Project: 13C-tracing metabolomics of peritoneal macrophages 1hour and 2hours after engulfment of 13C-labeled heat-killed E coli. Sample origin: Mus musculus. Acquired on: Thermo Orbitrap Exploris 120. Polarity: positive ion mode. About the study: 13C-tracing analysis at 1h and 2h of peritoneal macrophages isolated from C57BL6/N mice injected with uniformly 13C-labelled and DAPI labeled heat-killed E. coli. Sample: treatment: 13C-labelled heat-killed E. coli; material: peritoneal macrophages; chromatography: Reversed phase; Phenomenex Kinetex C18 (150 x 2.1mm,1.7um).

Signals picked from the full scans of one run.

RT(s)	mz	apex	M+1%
160	586.309	3.0e5	33
160	112.520	8.9e4	-
160	452.314	8.8e4	-
160	784.583	8.6e4	-
160	746.563	1.0e5	52
161	618.247	1.3e5	-
161	576.281	1.1e5	-
161	743.576	9.4e4	-
161	768.588	3.6e5	54
161	818.604	1.8e5	-
161	810.599	1.4e5	47
161	794.604	1.2e5	-
161	360.257	8.8e4	-
161	631.451	8.5e4	54
161	860.615	8.1e4	60
161	702.537	1.4e5	30
161	456.405	1.1e5	44
161	427.246	9.7e4	-
162	609.437	9.4e4	64
162	401.090	8.6e4	-
162	834.598	7.9e4	-
162	343.131	5.2e5	20
162	326.305	1.3e5	-
162	389.269	9.3e4	38
162	429.261	2.5e5	-
162	658.511	1.5e5	34
162	407.316	1.0e5	-
163	113.071	1.6e6	5
163	99.055	1.5e6	-
163	101.071	8.4e5	-
163	163.098	5.1e5	-
163	140.082	5.0e5	-
163	122.071	4.3e5	-
163	101.035	4.1e5	-
163	123.079	3.7e5	-
163	136.087	2.6e5	-
163	113.107	2.4e5	-
163	95.061	1.8e5	-
163	161.082	1.7e5	-
163	179.093	1.6e5	-
163	142.098	1.6e5	-
163	115.050	1.6e5	-
163	109.076	1.5e5	-
163	98.072	1.5e5	-
163	178.109	1.4e5	-
163	587.424	1.2e5	76
163	101.108	1.1e5	-
163	125.071	1.1e5	-
163	107.061	1.1e5	-
163	167.093	1.0e5	-
163	175.098	9.0e4	-
163	200.093	8.8e4	-
163	96.068	8.0e4	-
163	166.097	7.9e4	-
163	176.093	7.9e4	-
163	126.103	1.2e6	5
163	128.118	1.2e6	6
163	87.092	1.0e6	-
163	110.071	9.2e5	6
163	97.076	7.9e5	-
163	153.114	7.3e5	-
163	112.087	7.3e5	-
163	111.092	6.5e5	6
163	138.103	3.5e5	-
163	155.129	2.9e5	-
163	140.118	2.8e5	-
163	99.092	2.7e5	-
163	149.082	2.5e5	-
163	192.124	2.1e5	-
163	152.118	1.9e5	-
163	114.103	1.8e5	-
163	129.066	1.6e5	-
163	614.484	1.5e5	37
163	103.087	1.5e5	-
163	138.066	1.5e5	-
163	131.082	1.5e5	-
163	196.156	1.3e5	-
163	411.119	1.2e5	-
163	76.039	1.0e5	-
163	170.092	9.6e4	-
163	70.065	8.0e4	-
163	565.411	1.8e5	64
163	570.458	2.0e5	30
164	543.398	2.4e5	47
164	526.432	1.9e5	29
164	545.876	7.9e4	-
164	438.379	2.1e5	25
164	523.863	8.1e4	-
165	522.356	1.5e6	27
165	521.385	2.5e5	60
165	394.353	1.9e5	28
165	443.334	1.2e5	-
165	504.306	7.1e5	26
165	526.288	2.2e5	-
165	368.262	1.4e5	-
165	499.371	2.9e5	58
165	501.849	1.0e5	66
166	808.583	3.8e5	50
166	477.358	2.7e5	52
166	819.608	8.6e4	-
166	544.338	7.6e5	27
166	89.507	7.4e5	-
166	554.176	6.8e5	43
166	742.573	2.0e5	-
166	371.101	1.9e5	-
166	703.476	1.9e5	-
166	130.533	1.4e5	-
166	479.836	1.2e5	64
166	742.529	9.6e4	-
167	559.131	2.0e5	38
167	698.521	1.8e5	39
167	112.520	9.3e4	-
167	455.345	1.9e5	53
167	361.234	1.4e5	-
167	172.115	8.9e4	-
167	383.216	8.1e4	-
167	205.017	7.8e4	-
167	429.261	1.5e5	-
167	457.823	1.2e5	47
167	113.964	1.2e5	-
167	376.319	9.6e4	-
167	759.587	9.3e4	-
167	389.269	8.2e4	-
168	112.520	8.6e4	-
168	399.308	1.3e5	-
168	704.480	9.4e4	-
168	110.522	2.6e5	-
168	113.017	1.9e5	-
168	109.023	1.8e5	-
168	543.398	7.7e4	51
168	112.087	6.0e5	-
168	97.076	5.8e5	-
168	140.082	3.2e5	-
168	136.087	2.1e5	-
168	99.092	1.9e5	-
169	126.103	9.5e5	5
169	128.118	8.9e5	5
169	99.055	8.5e5	-
169	87.092	7.3e5	-
169	153.114	7.0e5	7
169	110.071	5.5e5	-
169	101.071	5.4e5	-
169	111.092	5.1e5	-
169	163.098	4.6e5	-
169	151.098	4.3e5	-
169	167.129	3.5e5	-
169	165.113	3.5e5	-
169	138.103	3.0e5	-
169	155.129	2.9e5	-
169	179.129	2.3e5	-
169	762.505	2.2e5	50
169	169.145	2.1e5	-
169	113.108	2.1e5	-
169	140.118	2.0e5	-
169	152.118	2.0e5	-
169	194.140	1.9e5	-
169	114.103	1.8e5	-
169	179.093	1.7e5	-
169	154.134	1.6e5	-
169	180.124	1.6e5	-
169	190.109	1.5e5	-
169	350.326	1.3e5	-
169	579.270	1.1e5	-
169	125.107	1.1e5	-
169	101.108	1.1e5	-
169	142.134	1.1e5	-
169	175.098	1.1e5	-
169	139.098	1.0e5	-
169	235.167	8.5e4	-
169	297.290	3.4e5	19
169	521.385	1.2e5	58
169	355.282	2.1e5	19
169	333.300	1.3e5	22
170	499.372	1.4e5	53
170	330.246	1.1e6	19
170	740.523	8.5e5	45
170	90.507	2.2e5	-
170	207.017	1.6e5	-
170	112.520	9.4e4	-
170	730.539	8.1e4	45
170	616.445	8.0e4	94
170	477.358	1.6e5	56
170	716.552	8.3e4	-
171	479.836	8.0e4	-
171	265.253	2.5e5	23
171	594.432	1.3e5	79
171	226.012	1.1e5	-
171	672.526	1.1e5	-
171	70.570	9.4e4	-
171	139.988	2.8e5	-
171	283.278	1.4e5	-
171	455.345	1.4e5	55
172	184.986	1.0e6	5
172	383.367	2.1e5	30
172	102.128	1.5e6	-
172	572.419	1.7e5	56
172	141.983	1.2e5	-
172	628.500	1.2e5	32
172	715.215	7.7e4	72
172	480.345	2.0e5	-
173	776.560	8.9e4	-
173	357.147	1.2e6	16
173	425.135	2.7e5	21
173	550.406	1.9e5	65
173	398.174	1.1e5	-
173	584.474	9.0e4	-
173	110.522	1.4e5	-
173	415.106	1.3e5	-
174	356.262	2.9e5	23
174	528.393	2.2e5	60
174	714.214	1.2e5	-
174	540.447	1.1e5	33
174	146.980	1.0e6	-
174	748.528	8.6e5	-
174	766.539	4.0e5	50
174	493.122	1.3e5	-
174	792.492	8.4e4	-
174	530.870	7.9e4	66
174	467.333	3.4e5	16
174	282.287	1.8e5	-
174	496.421	1.2e5	-
174	771.514	1.0e5	-
174	384.329	7.9e4	-
174	282.271	1.1e5	-
174	554.393	7.9e4	-
175	506.379	2.3e5	59
175	163.098	4.1e5	-
175	749.532	4.1e5	-
175	488.311	4.0e5	22
175	376.319	2.5e5	22
175	161.082	1.9e5	-
175	354.337	1.6e5	-
175	179.093	1.6e5	-
175	177.113	1.6e5	-
175	716.552	1.3e5	43
175	508.857	1.2e5	45
175	175.098	9.2e4	-
175	202.109	8.7e4	-
175	577.447	7.7e4	-
175	128.118	1.3e6	6
175	466.329	1.3e6	-
175	126.103	1.3e6	7
175	113.071	1.3e6	6
175	99.055	1.2e6	-
175	87.092	1.1e6	-
175	110.071	8.9e5	-
175	97.076	8.3e5	-
175	101.071	8.2e5	-
175	112.087	7.8e5	-
175	153.114	7.5e5	8
175	111.092	7.3e5	-
175	151.098	4.4e5	-
175	165.113	3.8e5	-
175	167.129	3.7e5	-
175	138.103	3.7e5	-
175	140.082	3.5e5	-
175	99.092	3.4e5	-
175	101.035	3.4e5	-
175	155.129	3.3e5	-
175	123.079	3.3e5	-
175	122.071	3.1e5	-
175	113.108	3.1e5	-
175	140.118	2.9e5	-
175	169.145	2.5e5	-
175	136.087	2.3e5	-
175	149.082	2.3e5	-
175	770.510	2.3e5	-
175	194.140	2.1e5	-
175	192.124	2.0e5	-
175	179.129	2.0e5	-
175	114.103	2.0e5	-
175	129.066	2.0e5	-
175	152.118	1.9e5	-
175	181.145	1.8e5	-
175	180.124	1.6e5	-
175	142.098	1.6e5	-
175	131.082	1.6e5	-
175	98.071	1.6e5	-
175	109.076	1.5e5	-
175	115.087	1.4e5	-
175	103.087	1.4e5	-
175	101.108	1.4e5	-
175	125.107	1.4e5	-
175	150.103	1.4e5	-
175	178.109	1.4e5	-
175	70.065	1.3e5	-
175	190.109	1.3e5	-
175	196.156	1.3e5	-
175	510.293	1.3e5	-
175	206.140	1.2e5	-
175	154.134	1.2e5	-
175	208.156	1.2e5	-
175	74.060	1.2e5	-
175	142.134	1.0e5	-
175	137.082	9.8e4	-
175	107.061	9.8e4	-
175	119.082	9.4e4	-
175	167.093	8.9e4	-
175	72.081	8.0e4	-
175	220.156	7.7e4	-
176	484.366	2.9e5	42
176	672.526	1.6e5	44
176	312.362	9.9e4	-
176	486.844	7.8e4	73
177	369.384	1.3e5	-
177	462.353	1.2e5	52
177	464.831	7.8e4	56
177	628.500	2.2e5	33
177	640.195	7.7e4	-
178	128.118	5.6e5	7
178	584.474	2.9e5	33
178	443.205	1.4e5	19
178	421.223	8.6e4	-
178	788.521	1.2e5	-
178	540.447	3.6e5	29
178	457.329	1.1e5	-
179	496.421	3.5e5	27
179	408.308	1.7e5	-
179	501.376	9.3e4	32
179	112.520	9.1e4	-
179	228.196	3.8e5	13
179	226.180	2.0e5	-
179	244.191	1.7e5	-
180	572.419	8.4e4	59
180	452.395	3.0e5	24
180	457.350	1.6e5	29
180	420.293	7.8e4	-
180	408.368	3.3e5	22
180	413.324	2.6e5	22
180	452.519	1.2e5	-
180	150.103	1.1e5	-
180	465.249	1.0e5	-
180	391.342	8.8e4	-
181	192.124	2.1e5	-
181	550.406	1.3e5	63
181	601.942	8.5e4	-
181	191.129	7.8e4	-
181	124.087	1.5e6	-
181	83.061	1.3e6	-
181	126.103	6.4e5	-
181	97.076	4.9e5	-
181	87.092	4.9e5	-
181	112.087	4.3e5	-
181	101.071	4.1e5	-
181	111.092	3.7e5	-
181	123.079	2.1e5	-
181	364.342	2.1e5	-
181	369.297	1.7e5	22
181	601.440	9.6e4	26
181	347.316	9.1e4	-
182	393.206	3.0e5	19
182	528.393	1.5e5	51
182	415.188	1.8e5	19
182	579.427	1.1e5	73
182	429.319	1.1e5	-
182	531.258	5.8e5	21
182	626.484	8.9e4	-
182	508.857	7.8e4	-
183	808.583	1.0e6	47
183	768.588	9.2e5	43
183	742.573	5.8e5	44
183	518.322	5.2e5	23
183	756.553	5.1e5	42
183	487.231	4.7e5	26
183	782.568	4.6e5	47
183	818.604	3.9e5	55
183	140.068	3.1e5	-
183	835.667	2.7e5	57
183	778.536	2.5e5	51
183	443.205	2.5e5	23
183	794.604	2.3e5	52
183	784.584	2.2e5	48
183	844.620	1.8e5	61
183	802.536	1.8e5	44
183	506.379	1.7e5	47
183	544.338	1.6e5	40
183	834.599	1.6e5	60
183	860.615	1.6e5	56
183	792.588	1.3e5	37
183	752.521	1.2e5	34
183	776.521	1.1e5	40
183	395.220	1.1e5	-
183	353.230	9.2e4	-
183	502.327	8.9e4	-
183	796.526	8.4e4	55
183	833.651	8.3e4	66
183	766.572	7.9e4	39
183	90.977	9.0e5	-
183	575.284	2.8e5	26
183	301.075	1.0e5	-
183	532.338	8.5e4	-
183	102.128	1.4e6	-
183	557.413	1.5e5	59
183	582.458	1.1e5	27
183	484.366	1.9e5	65
183	486.844	8.5e4	43
183	473.345	8.0e4	-
184	328.321	2.7e5	17
184	774.544	2.5e5	47
184	369.428	2.2e5	14
